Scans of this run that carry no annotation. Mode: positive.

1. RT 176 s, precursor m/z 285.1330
| m/z | rel. int. |
|---|---|
| 285.131 | 100 |
| 270.148 | 5 |
| 265.252 | 6 |
| 261.034 | 6 |
| 253.087 | 6 |
| 245.070 | 6 |
| 243.231 | 6 |
| 225.948 | 4 |
| 209.113 | 4 |
| 208.175 | 4 |
| 201.182 | 4 |
| 197.126 | 4 |
| 170.032 | 6 |
| 159.145 | 8 |
| 153.127 | 6 |
| 153.086 | 5 |
| 150.141 | 4 |
| 145.123 | 5 |
| 131.106 | 5 |
| 121.098 | 5 |
| 116.895 | 5 |
| 111.082 | 8 |

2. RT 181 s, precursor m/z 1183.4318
| m/z | rel. int. |
|---|---|
| 605.206 | 14 |
| 604.207 | 27 |
| 603.204 | 100 |
| 441.147 | 7 |
| 440.139 | 6 |
| 401.040 | 4 |
| 130.069 | 4 |

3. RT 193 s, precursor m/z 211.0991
| m/z | rel. int. |
|---|---|
| 191.105 | 4 |
| 175.146 | 5 |
| 150.064 | 14 |
| 149.060 | 100 |
| 105.034 | 35 |

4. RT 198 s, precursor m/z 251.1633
| m/z | rel. int. |
|---|---|
| 251.161 | 100 |
| 249.147 | 32 |
| 237.040 | 7 |
| 231.087 | 8 |
| 230.047 | 15 |
| 212.034 | 11 |
| 207.143 | 6 |
| 192.090 | 7 |
| 179.103 | 8 |
| 152.067 | 7 |
| 150.063 | 8 |
| 145.129 | 9 |
| 139.074 | 7 |
| 137.128 | 7 |
| 137.093 | 7 |
| 136.007 | 6 |
| 131.082 | 8 |
| 130.053 | 6 |
| 125.102 | 6 |
| 123.115 | 6 |
| 120.092 | 8 |
| 105.072 | 9 |

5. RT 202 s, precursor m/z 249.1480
| m/z | rel. int. |
|---|---|
| 249.145 | 100 |
| 247.053 | 7 |
| 231.128 | 9 |
| 229.030 | 8 |
| 221.905 | 7 |
| 221.082 | 10 |
| 220.085 | 7 |
| 209.076 | 8 |
| 206.166 | 8 |
| 193.094 | 7 |
| 190.174 | 9 |
| 189.999 | 8 |
| 188.150 | 7 |
| 179.078 | 7 |
| 166.055 | 10 |
| 159.077 | 8 |
| 157.103 | 7 |
| 149.091 | 9 |
| 147.119 | 15 |
| 129.069 | 7 |
| 109.102 | 9 |
| 93.069 | 7 |

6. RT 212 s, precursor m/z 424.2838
| m/z | rel. int. |
|---|---|
| 424.282 | 100 |
| 417.250 | 9 |
| 381.116 | 8 |
| 380.073 | 9 |
| 378.270 | 7 |
| 335.279 | 8 |
| 319.161 | 8 |
| 317.108 | 8 |
| 305.185 | 8 |
| 289.133 | 7 |
| 286.135 | 9 |
| 259.098 | 8 |
| 251.087 | 8 |
| 245.143 | 9 |
| 221.135 | 9 |
| 200.006 | 10 |
| 147.092 | 8 |
| 115.075 | 8 |
| 111.077 | 8 |
| 110.073 | 15 |
| 95.067 | 9 |
| 93.045 | 7 |

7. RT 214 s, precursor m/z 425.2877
| m/z | rel. int. |
|---|---|
| 425.282 | 100 |
| 423.201 | 14 |
| 409.208 | 17 |
| 405.220 | 16 |
| 385.187 | 13 |
| 368.156 | 16 |
| 367.108 | 13 |
| 319.093 | 15 |
| 293.217 | 13 |
| 257.251 | 13 |
| 238.990 | 13 |
| 216.044 | 12 |
| 213.158 | 13 |
| 211.134 | 13 |
| 179.056 | 16 |
| 156.080 | 12 |
| 151.086 | 13 |
| 147.121 | 13 |
| 120.083 | 13 |
| 110.072 | 54 |
| 107.085 | 12 |
| 95.061 | 13 |

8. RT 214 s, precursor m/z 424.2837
| m/z | rel. int. |
|---|---|
| 424.278 | 100 |
| 400.236 | 8 |
| 357.819 | 7 |
| 330.147 | 7 |
| 262.137 | 6 |
| 210.115 | 6 |
| 195.097 | 6 |
| 185.127 | 7 |
| 181.045 | 6 |
| 175.099 | 6 |
| 173.063 | 6 |
| 173.045 | 6 |
| 155.985 | 6 |
| 153.049 | 6 |
| 137.058 | 6 |
| 133.085 | 6 |
| 129.089 | 8 |
| 125.097 | 6 |
| 123.086 | 7 |
| 111.078 | 6 |
| 110.070 | 16 |
| 99.083 | 6 |

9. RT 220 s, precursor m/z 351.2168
| m/z | rel. int. |
|---|---|
| 351.212 | 100 |
| 349.198 | 27 |
| 341.158 | 7 |
| 331.188 | 7 |
| 309.113 | 6 |
| 309.017 | 7 |
| 275.072 | 7 |
| 270.197 | 7 |
| 265.143 | 7 |
| 227.174 | 6 |
| 215.113 | 6 |
| 211.065 | 6 |
| 209.082 | 6 |
| 199.138 | 7 |
| 191.077 | 7 |
| 152.040 | 6 |
| 138.028 | 7 |
| 137.093 | 7 |
| 135.117 | 6 |
| 127.116 | 9 |
| 126.098 | 6 |
| 107.085 | 6 |

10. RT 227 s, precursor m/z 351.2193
| m/z | rel. int. |
|---|---|
| 349.202 | 100 |
| 334.206 | 61 |
| 328.166 | 52 |
| 313.313 | 61 |
| 276.165 | 58 |
| 253.056 | 64 |
| 249.062 | 58 |
| 202.095 | 61 |
| 177.088 | 61 |
| 165.001 | 70 |
| 161.062 | 67 |
| 150.093 | 67 |
| 147.092 | 79 |

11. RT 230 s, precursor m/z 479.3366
| m/z | rel. int. |
|---|---|
| 477.248 | 6 |
| 418.177 | 7 |
| 417.133 | 6 |
| 415.324 | 6 |
| 388.256 | 6 |
| 365.139 | 6 |
| 305.101 | 6 |
| 297.128 | 7 |
| 254.168 | 6 |
| 252.166 | 17 |
| 251.200 | 7 |
| 251.162 | 100 |
| 250.155 | 8 |
| 249.146 | 30 |
| 239.116 | 6 |
| 237.159 | 7 |
| 227.130 | 5 |
| 226.020 | 8 |
| 183.096 | 6 |
| 176.110 | 6 |
| 167.069 | 7 |
| 139.112 | 6 |

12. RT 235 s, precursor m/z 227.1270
| m/z | rel. int. |
|---|---|
| 227.125 | 100 |
| 225.104 | 7 |
| 209.169 | 5 |
| 207.140 | 5 |
| 194.836 | 7 |
| 191.180 | 12 |
| 181.956 | 6 |
| 173.089 | 5 |
| 165.129 | 5 |
| 153.094 | 8 |
| 147.116 | 6 |
| 135.117 | 11 |
| 133.105 | 5 |
| 130.040 | 5 |
| 128.072 | 5 |
| 125.095 | 8 |
| 123.084 | 6 |
| 115.116 | 5 |
| 112.090 | 5 |
| 109.101 | 5 |
| 103.074 | 5 |
| 97.099 | 5 |

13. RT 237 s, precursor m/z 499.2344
| m/z | rel. int. |
|---|---|
| 479.223 | 8 |
| 449.317 | 9 |
| 412.177 | 9 |
| 367.119 | 8 |
| 362.093 | 8 |
| 321.172 | 9 |
| 293.173 | 8 |
| 279.232 | 9 |
| 277.153 | 8 |
| 273.140 | 9 |
| 271.108 | 8 |
| 269.126 | 8 |
| 263.117 | 9 |
| 262.114 | 27 |
| 261.109 | 100 |
| 251.181 | 8 |
| 195.119 | 8 |
| 186.070 | 8 |
| 181.124 | 9 |
| 156.080 | 15 |
| 147.112 | 8 |
| 145.105 | 9 |

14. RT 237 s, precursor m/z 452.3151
| m/z | rel. int. |
|---|---|
| 452.311 | 100 |
| 450.257 | 9 |
| 449.256 | 7 |
| 443.680 | 6 |
| 397.243 | 7 |
| 393.225 | 13 |
| 383.106 | 7 |
| 307.219 | 5 |
| 293.193 | 6 |
| 286.283 | 6 |
| 269.110 | 8 |
| 261.109 | 7 |
| 240.129 | 6 |
| 237.113 | 5 |
| 227.145 | 6 |
| 207.106 | 5 |
| 157.120 | 5 |
| 156.075 | 5 |
| 131.082 | 5 |
| 111.071 | 5 |
| 110.071 | 12 |
| 93.049 | 8 |

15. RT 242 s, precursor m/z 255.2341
| m/z | rel. int. |
|---|---|
| 248.093 | 5 |
| 239.236 | 6 |
| 239.130 | 5 |
| 237.220 | 5 |
| 197.017 | 5 |
| 196.170 | 5 |
| 192.972 | 5 |
| 164.076 | 14 |
| 163.147 | 8 |
| 163.075 | 100 |
| 161.097 | 5 |
| 155.036 | 5 |
| 153.120 | 5 |
| 149.091 | 5 |
| 143.091 | 5 |
| 137.062 | 5 |
| 135.117 | 6 |
| 117.089 | 9 |
| 115.998 | 5 |
| 105.032 | 23 |
| 103.072 | 5 |
| 98.094 | 5 |

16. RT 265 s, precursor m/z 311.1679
| m/z | rel. int. |
|---|---|
| 311.164 | 100 |
| 309.205 | 14 |
| 296.259 | 5 |
| 296.136 | 8 |
| 293.212 | 18 |
| 292.071 | 5 |
| 288.167 | 6 |
| 274.137 | 5 |
| 273.183 | 8 |
| 271.259 | 7 |
| 247.162 | 8 |
| 245.224 | 6 |
| 245.044 | 8 |
| 238.220 | 5 |
| 229.097 | 5 |
| 192.057 | 5 |
| 183.115 | 5 |
| 183.052 | 8 |
| 170.193 | 8 |
| 149.098 | 6 |
| 109.100 | 5 |
| 107.081 | 5 |

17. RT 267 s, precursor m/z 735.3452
| m/z | rel. int. |
|---|---|
| 735.342 | 100 |
| 689.329 | 7 |
| 620.334 | 6 |
| 619.328 | 6 |
| 615.294 | 7 |
| 529.813 | 6 |
| 481.117 | 24 |
| 458.277 | 12 |
| 457.272 | 23 |
| 453.116 | 7 |
| 436.117 | 6 |
| 435.116 | 8 |
| 385.206 | 5 |
| 361.076 | 6 |
| 347.094 | 10 |
| 301.054 | 5 |
| 264.153 | 5 |
| 263.064 | 9 |
| 261.057 | 5 |
| 203.052 | 7 |
| 125.097 | 5 |
| 117.026 | 5 |

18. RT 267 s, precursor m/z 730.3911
| m/z | rel. int. |
|---|---|
| 730.381 | 47 |
| 689.331 | 18 |
| 619.327 | 10 |
| 491.699 | 10 |
| 462.870 | 12 |
| 457.283 | 31 |
| 442.126 | 17 |
| 441.120 | 52 |
| 424.114 | 11 |
| 423.113 | 63 |
| 405.102 | 38 |
| 324.140 | 15 |
| 279.069 | 42 |
| 273.245 | 13 |
| 262.061 | 20 |
| 261.059 | 100 |
| 255.227 | 16 |
| 243.045 | 18 |
| 203.047 | 11 |
| 135.029 | 22 |
| 127.039 | 32 |
| 109.026 | 13 |

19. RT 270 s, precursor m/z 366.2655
| m/z | rel. int. |
|---|---|
| 366.263 | 100 |
| 364.211 | 11 |
| 351.261 | 9 |
| 350.257 | 8 |
| 349.263 | 18 |
| 349.184 | 8 |
| 348.252 | 84 |
| 342.173 | 8 |
| 301.124 | 8 |
| 299.188 | 8 |
| 285.288 | 12 |
| 265.130 | 10 |
| 221.159 | 8 |
| 214.024 | 9 |
| 210.114 | 10 |
| 203.181 | 11 |
| 177.077 | 9 |
| 170.082 | 12 |
| 130.051 | 14 |
| 114.056 | 8 |
| 112.073 | 8 |
| 104.061 | 8 |

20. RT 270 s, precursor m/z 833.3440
| m/z | rel. int. |
|---|---|
| 833.341 | 100 |
| 829.401 | 8 |
| 691.342 | 6 |
| 690.338 | 14 |
| 689.338 | 48 |
| 619.343 | 10 |
| 569.286 | 13 |
| 473.261 | 6 |
| 458.280 | 8 |
| 457.277 | 51 |
| 445.099 | 6 |
| 436.116 | 6 |
| 435.107 | 13 |
| 418.093 | 6 |
| 417.098 | 12 |
| 377.068 | 21 |
| 360.060 | 11 |
| 359.066 | 6 |
| 245.059 | 7 |
| 243.051 | 17 |
| 215.061 | 9 |
| 203.052 | 9 |

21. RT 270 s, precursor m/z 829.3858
| m/z | rel. int. |
|---|---|
| 829.388 | 24 |
| 690.336 | 27 |
| 689.337 | 100 |
| 540.133 | 25 |
| 539.124 | 51 |
| 522.118 | 19 |
| 521.110 | 23 |
| 503.103 | 18 |
| 457.276 | 65 |
| 435.110 | 22 |
| 417.104 | 15 |
| 395.080 | 15 |
| 378.077 | 17 |
| 377.072 | 62 |
| 359.061 | 45 |
| 244.051 | 15 |
| 243.051 | 54 |
| 233.029 | 31 |
| 215.015 | 18 |
| 203.054 | 19 |
| 109.027 | 22 |
| 99.008 | 14 |

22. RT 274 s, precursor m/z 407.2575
| m/z | rel. int. |
|---|---|
| 407.253 | 100 |
| 391.267 | 10 |
| 389.238 | 10 |
| 387.172 | 8 |
| 383.223 | 8 |
| 365.213 | 8 |
| 315.230 | 10 |
| 310.311 | 7 |
| 280.117 | 7 |
| 245.074 | 7 |
| 237.085 | 8 |
| 213.173 | 7 |
| 208.103 | 8 |
| 197.009 | 9 |
| 195.099 | 9 |
| 177.053 | 8 |
| 140.053 | 8 |
| 139.050 | 23 |
| 137.137 | 8 |
| 131.055 | 7 |
| 121.041 | 17 |
| 93.048 | 8 |

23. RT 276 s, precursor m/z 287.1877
| m/z | rel. int. |
|---|---|
| 285.287 | 100 |
| 272.262 | 33 |
| 270.283 | 12 |
| 269.251 | 12 |
| 261.767 | 12 |
| 254.247 | 45 |
| 249.153 | 12 |
| 248.015 | 18 |
| 246.078 | 17 |
| 245.078 | 37 |
| 244.235 | 12 |
| 240.233 | 56 |
| 237.216 | 13 |
| 211.986 | 14 |
| 195.122 | 12 |
| 187.170 | 12 |
| 168.981 | 12 |
| 137.130 | 11 |
| 132.113 | 14 |
| 106.048 | 23 |
| 101.096 | 11 |
| 95.087 | 14 |

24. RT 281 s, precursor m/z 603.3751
| m/z | rel. int. |
|---|---|
| 601.143 | 6 |
| 522.359 | 9 |
| 497.150 | 7 |
| 317.283 | 8 |
| 316.287 | 17 |
| 315.183 | 8 |
| 314.183 | 40 |
| 313.180 | 100 |
| 311.181 | 6 |
| 291.194 | 7 |
| 281.261 | 6 |
| 280.266 | 14 |
| 263.181 | 6 |
| 260.233 | 10 |
| 245.158 | 6 |
| 211.142 | 8 |
| 196.034 | 6 |
| 180.071 | 7 |
| 161.057 | 7 |
| 155.103 | 6 |
| 123.082 | 6 |
| 105.072 | 6 |

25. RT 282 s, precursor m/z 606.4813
| m/z | rel. int. |
|---|---|
| 603.375 | 9 |
| 325.197 | 7 |
| 317.287 | 20 |
| 316.283 | 100 |
| 313.181 | 10 |
| 312.040 | 9 |
| 298.275 | 11 |
| 291.192 | 12 |
| 290.243 | 7 |
| 289.180 | 9 |
| 281.269 | 10 |
| 280.263 | 62 |
| 273.183 | 8 |
| 195.108 | 8 |
| 194.131 | 10 |
| 191.103 | 7 |
| 180.109 | 7 |
| 166.091 | 7 |
| 155.098 | 8 |
| 126.017 | 7 |
| 124.050 | 7 |
| 117.095 | 7 |

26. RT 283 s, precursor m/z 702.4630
| m/z | rel. int. |
|---|---|
| 409.176 | 5 |
| 390.154 | 5 |
| 383.219 | 7 |
| 334.297 | 9 |
| 319.189 | 9 |
| 318.289 | 6 |
| 317.288 | 19 |
| 316.283 | 100 |
| 299.274 | 5 |
| 298.269 | 11 |
| 288.290 | 5 |
| 281.265 | 14 |
| 280.262 | 26 |
| 278.245 | 7 |
| 275.861 | 5 |
| 262.254 | 7 |
| 260.237 | 9 |
| 251.134 | 5 |
| 250.254 | 11 |
| 243.120 | 5 |
| 241.122 | 5 |
| 124.045 | 5 |

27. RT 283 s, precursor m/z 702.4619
| m/z | rel. int. |
|---|---|
| 702.459 | 12 |
| 681.049 | 6 |
| 447.109 | 6 |
| 409.159 | 7 |
| 317.287 | 28 |
| 316.282 | 100 |
| 298.275 | 13 |
| 291.093 | 7 |
| 288.298 | 8 |
| 281.987 | 7 |
| 281.271 | 13 |
| 280.259 | 29 |
| 268.259 | 6 |
| 267.163 | 6 |
| 262.249 | 6 |
| 201.107 | 7 |
| 143.031 | 6 |
| 121.100 | 6 |
| 105.068 | 6 |
| 102.065 | 7 |
| 96.088 | 7 |
| 92.048 | 6 |

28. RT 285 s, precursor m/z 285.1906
| m/z | rel. int. |
|---|---|
| 268.145 | 41 |
| 267.187 | 90 |
| 262.166 | 51 |
| 251.212 | 41 |
| 249.190 | 53 |
| 247.254 | 43 |
| 229.203 | 45 |
| 229.160 | 51 |
| 213.111 | 45 |
| 203.170 | 43 |
| 161.127 | 41 |
| 153.094 | 41 |
| 151.137 | 47 |
| 141.086 | 41 |
| 135.046 | 47 |
| 131.105 | 100 |
| 123.116 | 41 |
| 117.068 | 43 |
| 109.063 | 43 |
| 106.089 | 51 |
| 101.061 | 57 |
| 91.055 | 43 |

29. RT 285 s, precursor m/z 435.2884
| m/z | rel. int. |
|---|---|
| 435.284 | 100 |
| 433.264 | 11 |
| 414.271 | 9 |
| 413.187 | 8 |
| 400.726 | 9 |
| 376.160 | 11 |
| 334.376 | 8 |
| 308.144 | 8 |
| 304.230 | 10 |
| 253.126 | 7 |
| 244.779 | 8 |
| 241.026 | 7 |
| 227.121 | 8 |
| 217.082 | 11 |
| 184.101 | 8 |
| 165.047 | 7 |
| 155.073 | 8 |
| 143.074 | 8 |
| 141.131 | 9 |
| 139.050 | 12 |
| 112.967 | 8 |
| 95.063 | 13 |

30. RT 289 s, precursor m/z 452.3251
| m/z | rel. int. |
|---|---|
| 450.734 | 10 |
| 450.215 | 10 |
| 440.106 | 21 |
| 393.199 | 9 |
| 373.251 | 9 |
| 367.050 | 8 |
| 255.233 | 100 |
| 245.158 | 9 |
| 238.072 | 9 |
| 237.222 | 22 |
| 231.171 | 9 |
| 229.160 | 8 |
| 224.146 | 8 |
| 220.208 | 8 |
| 219.212 | 19 |
| 208.100 | 8 |
| 191.110 | 8 |
| 175.146 | 11 |
| 166.088 | 9 |
| 123.113 | 8 |
| 121.061 | 8 |
| 95.050 | 10 |

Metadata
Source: Homo sapiens
Instrument: maXis
Study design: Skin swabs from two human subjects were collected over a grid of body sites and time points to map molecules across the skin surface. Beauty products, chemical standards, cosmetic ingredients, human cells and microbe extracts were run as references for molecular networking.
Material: skin swab
Project: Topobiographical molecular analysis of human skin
